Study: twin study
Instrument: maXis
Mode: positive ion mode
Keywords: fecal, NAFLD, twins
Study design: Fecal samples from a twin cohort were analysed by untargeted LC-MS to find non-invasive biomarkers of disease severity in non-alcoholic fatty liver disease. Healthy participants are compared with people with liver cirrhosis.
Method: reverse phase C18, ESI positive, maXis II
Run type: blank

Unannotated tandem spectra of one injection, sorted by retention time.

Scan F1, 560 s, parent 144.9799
peaks <- data.frame(mzs = c(121.9641, 144.9811, 123.9627, 131.9584),
  intensities = c(100, 14, 12, 6))

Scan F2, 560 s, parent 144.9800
peaks <- data.frame(mzs = c(121.9642, 131.9606, 144.9771, 123.9644, 123.8771, 98.0960),
  intensities = c(100, 19, 13, 6, 2, 2))

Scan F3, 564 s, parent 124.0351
peaks <- data.frame(mzs = c(124.0352, 83.0592, 107.0543),
  intensities = c(100, 5, 4))

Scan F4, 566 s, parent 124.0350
peaks <- data.frame(mzs = c(124.0857, 124.0358, 123.9618, 123.0890, 124.0111),
  intensities = c(100, 32, 8, 6, 2))

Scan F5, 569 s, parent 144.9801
peaks <- data.frame(mzs = c(121.9646, 144.9802, 131.9603, 123.9639, 122.9681),
  intensities = c(100, 21, 14, 7, 2))

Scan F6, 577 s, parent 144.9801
peaks <- data.frame(mzs = c(121.9642, 144.9805, 131.9598, 123.9634),
  intensities = c(100, 21, 10, 9))

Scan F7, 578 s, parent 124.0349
peaks <- data.frame(mzs = c(124.0353, 83.0565, 107.0588),
  intensities = c(100, 6, 6))

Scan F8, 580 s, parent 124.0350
peaks <- data.frame(mzs = c(124.0349, 83.0588, 100.9549),
  intensities = c(100, 9, 6))

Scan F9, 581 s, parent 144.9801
peaks <- data.frame(mzs = c(121.9637, 144.9799, 131.9597, 123.9650, 133.9565),
  intensities = c(100, 14, 12, 5, 3))

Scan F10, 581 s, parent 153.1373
peaks <- data.frame(mzs = c(153.1365, 110.0679, 136.0728),
  intensities = c(100, 10, 8))

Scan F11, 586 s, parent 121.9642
peaks <- data.frame(mzs = c(121.9636, 82.0650, 83.0606, 97.9478),
  intensities = c(100, 5, 5, 4))

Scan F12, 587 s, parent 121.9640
peaks <- data.frame(mzs = c(121.9657, 122.0707, 122.0928),
  intensities = c(100, 14, 14))

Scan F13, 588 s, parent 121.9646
peaks <- data.frame(mzs = c(121.9624, 122.0940, 120.9853, 122.0564),
  intensities = c(100, 26, 8, 5))

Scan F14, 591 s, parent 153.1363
peaks <- data.frame(mzs = c(153.1377, 110.0584, 111.0804, 125.0980),
  intensities = c(100, 11, 8, 6))

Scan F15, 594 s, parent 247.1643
peaks <- data.frame(mzs = c(124.0861, 165.1073, 125.0848, 247.1632, 148.0847, 80.9442),
  intensities = c(100, 13, 12, 9, 7, 6))

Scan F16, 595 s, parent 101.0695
peaks <- data.frame(mzs = c(101.0711, 100.0736),
  intensities = c(100, 33))

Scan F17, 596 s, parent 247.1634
peaks <- data.frame(mzs = c(124.0856, 247.1668, 175.1092, 206.1327, 125.0933, 149.0787, 207.1344, 165.1129),
  intensities = c(100, 13, 12, 9, 8, 6, 6, 5))

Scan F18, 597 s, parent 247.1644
peaks <- data.frame(mzs = c(124.0853, 247.1620, 165.1137, 83.0577, 148.0809, 162.9977, 163.9113, 190.0500, 106.0822, 125.0889, 177.9940, 136.0712, 189.1012, 139.0862, 224.0030, 205.0148),
  intensities = c(100, 24, 10, 9, 8, 8, 7, 7, 6, 6, 6, 5, 5, 4, 4, 3))

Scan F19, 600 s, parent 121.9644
peaks <- data.frame(mzs = c(121.9643, 82.0631, 80.9380, 94.0670, 106.0656, 103.9540),
  intensities = c(100, 3, 2, 1, 1, 1))
